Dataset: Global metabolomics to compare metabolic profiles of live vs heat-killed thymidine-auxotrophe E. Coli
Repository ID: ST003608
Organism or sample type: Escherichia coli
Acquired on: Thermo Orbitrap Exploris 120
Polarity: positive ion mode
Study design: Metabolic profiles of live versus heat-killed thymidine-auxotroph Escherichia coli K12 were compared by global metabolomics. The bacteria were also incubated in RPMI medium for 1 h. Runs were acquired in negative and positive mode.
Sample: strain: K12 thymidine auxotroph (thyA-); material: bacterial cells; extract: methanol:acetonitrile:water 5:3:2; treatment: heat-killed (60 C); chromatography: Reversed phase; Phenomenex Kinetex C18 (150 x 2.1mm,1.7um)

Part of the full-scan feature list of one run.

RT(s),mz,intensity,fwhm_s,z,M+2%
223,705.526,1.1e6,6,1,-
223,90.507,1.4e6,1,-,-
223,99.512,9.5e6,1,-,-
223,393.298,8.9e6,2,1,3
223,94.045,6.7e6,1,-,-
223,718.539,2.9e6,6,-,-
223,110.020,2.6e6,1,-,-
223,704.523,2.6e6,6,-,-
223,114.017,1.0e6,1,-,-
224,111.020,1.0e8,2,1,-
224,223.988,5.2e6,5,1,2
224,141.983,3.5e6,1,-,-
224,182.985,1.4e6,1,-,-
224,91.505,4.3e6,1,-,-
224,95.044,1.5e6,2,-,-
224,371.316,1.3e6,3,1,-
224,113.071,1.2e6,3,-,-
224,94.546,1.1e6,2,-,-
224,110.522,1.0e6,1,-,-
224,102.034,2.0e7,1,-,-
224,94.045,1.2e7,2,-,-
224,98.512,8.4e6,1,-,-
224,82.537,4.1e6,2,-,-
224,73.532,1.8e6,2,-,-
224,151.035,1.5e6,2,1,17
224,90.507,1.7e7,2,-,-
224,90.526,9.2e6,1,-,-
224,132.035,2.7e6,3,-,-
224,140.996,2.4e6,3,-,-
224,188.979,1.4e6,3,-,-
224,174.957,1.2e6,4,-,-
225,111.020,1.5e8,2,1,6
225,184.986,2.6e7,3,1,39
225,99.512,2.4e7,2,1,6
225,131.534,2.1e7,3,1,6
225,139.988,1.2e7,3,1,40
225,100.510,9.3e6,2,-,-
225,132.531,8.1e6,2,-,-
225,91.505,6.1e6,2,-,-
225,112.520,5.3e6,3,-,-
